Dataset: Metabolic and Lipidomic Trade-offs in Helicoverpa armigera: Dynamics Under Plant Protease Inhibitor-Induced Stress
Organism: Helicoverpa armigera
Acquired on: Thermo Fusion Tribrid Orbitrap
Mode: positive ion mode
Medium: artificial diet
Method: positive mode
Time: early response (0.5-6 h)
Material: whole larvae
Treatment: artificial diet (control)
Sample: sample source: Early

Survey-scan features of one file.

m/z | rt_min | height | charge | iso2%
512.536 | 9.71 | 1.4e5 | - | -
801.493 | 9.71 | 1.3e5 | - | -
600.503 | 9.71 | 1.1e5 | - | -
784.485 | 9.71 | 1.0e5 | - | -
761.584 | 9.71 | 8.0e4 | - | -
809.628 | 9.71 | 6.9e4 | - | -
516.437 | 9.74 | 2.7e5 | 1 | -
965.700 | 9.74 | 1.8e5 | 1 | -
679.556 | 9.74 | 1.4e5 | - | -
571.429 | 9.74 | 1.4e5 | - | -
828.606 | 9.74 | 1.0e5 | - | -
606.476 | 9.74 | 9.5e4 | - | -
845.506 | 9.74 | 7.8e4 | - | -
957.717 | 9.74 | 6.5e4 | - | -
555.852 | 9.74 | 6.4e4 | - | -
643.487 | 9.74 | 6.4e4 | - | -
534.457 | 9.74 | 5.5e4 | - | -
759.495 | 9.74 | 4.8e4 | - | -
716.518 | 9.77 | 7.4e5 | 1 | 12
686.512 | 9.77 | 3.9e5 | - | -
573.446 | 9.77 | 3.8e5 | 1 | -
699.540 | 9.77 | 3.6e5 | 1 | -
619.487 | 9.77 | 3.2e5 | - | -
603.456 | 9.77 | 2.7e5 | - | -
635.520 | 9.77 | 2.1e5 | - | -
651.514 | 9.77 | 2.0e5 | - | -
836.619 | 9.77 | 1.6e5 | 1 | -
841.574 | 9.77 | 1.3e5 | 1 | -
547.430 | 9.77 | 1.1e5 | - | -
964.687 | 9.77 | 1.1e5 | - | -
788.611 | 9.77 | 8.3e4 | - | -
815.557 | 9.77 | 8.1e4 | - | -
688.515 | 9.77 | 6.7e4 | - | -
710.572 | 9.77 | 6.1e4 | - | -
677.529 | 9.80 | 5.5e5 | - | -
619.501 | 9.80 | 4.5e5 | - | -
427.375 | 9.80 | 4.3e5 | 1 | -
850.453 | 9.80 | 4.2e5 | - | -
566.474 | 9.80 | 2.6e5 | - | -
620.521 | 9.80 | 2.5e5 | - | -
918.441 | 9.80 | 2.2e5 | - | -
613.419 | 9.80 | 2.1e5 | - | -
549.448 | 9.80 | 1.7e5 | - | -
295.225 | 9.84 | 9.0e5 | - | -
538.516 | 9.84 | 5.2e5 | 1 | -
277.214 | 9.84 | 5.1e5 | - | -
475.375 | 9.84 | 4.5e5 | - | -
469.326 | 9.84 | 3.9e5 | - | -
333.298 | 9.84 | 2.9e5 | - | -
655.474 | 9.84 | 2.8e5 | - | -
366.370 | 9.84 | 2.6e5 | - | -
672.573 | 9.84 | 2.5e5 | - | -
827.594 | 9.84 | 2.4e5 | - | -
772.545 | 9.84 | 2.3e5 | - | -
975.727 | 9.84 | 2.2e5 | - | -
447.114 | 9.84 | 2.1e5 | - | -
284.329 | 9.84 | 2.1e5 | - | -
597.483 | 9.84 | 1.8e5 | - | -
444.402 | 9.84 | 1.6e5 | - | -
533.839 | 9.84 | 8.9e4 | - | -
453.331 | 9.87 | 8.2e5 | 1 | -
758.564 | 9.87 | 5.6e5 | 1 | -
713.491 | 9.87 | 5.1e5 | - | -
857.509 | 9.87 | 4.8e5 | - | -
598.500 | 9.87 | 4.5e5 | 1 | -
860.489 | 9.87 | 3.9e5 | - | -
738.541 | 9.87 | 3.7e5 | - | -
464.140 | 9.87 | 3.6e5 | - | -
446.117 | 9.87 | 3.0e5 | - | -
780.628 | 9.87 | 2.8e5 | - | -
1182.270 | 9.87 | 2.7e5 | 2 | -
202.076 | 9.87 | 2.7e5 | - | -
557.452 | 9.87 | 1.9e5 | - | -
558.456 | 9.87 | 1.6e5 | - | -
808.624 | 9.87 | 1.2e5 | - | -
835.527 | 9.90 | 9.4e5 | 1 | -
791.539 | 9.90 | 9.0e5 | 2 | -
824.587 | 9.90 | 8.7e5 | 1 | 17
1192.302 | 9.90 | 4.9e5 | 2 | -
1171.780 | 9.90 | 4.7e5 | - | -
750.025 | 9.90 | 4.0e5 | 2 | -
760.543 | 9.90 | 3.4e5 | - | -
787.599 | 9.90 | 2.6e5 | - | -
887.508 | 9.90 | 2.5e5 | - | -
489.311 | 9.90 | 1.9e5 | - | -
305.267 | 9.90 | 1.5e5 | - | -
764.553 | 9.90 | 1.3e5 | - | -
789.578 | 9.90 | 1.1e5 | - | -
639.527 | 9.93 | 4.6e5 | 1 | -
666.545 | 9.93 | 4.6e5 | - | -
780.616 | 9.93 | 4.4e5 | - | -
978.754 | 9.93 | 3.8e5 | 1 | 38
1181.310 | 9.93 | 3.0e5 | 2 | -
780.460 | 9.93 | 1.9e5 | - | -
1140.298 | 9.93 | 1.9e5 | - | -
645.493 | 9.93 | 1.5e5 | - | -
596.510 | 9.96 | 2.7e5 | - | -
678.502 | 9.96 | 2.7e5 | - | -
765.507 | 9.96 | 2.2e5 | - | -
622.536 | 9.96 | 1.2e5 | - | -
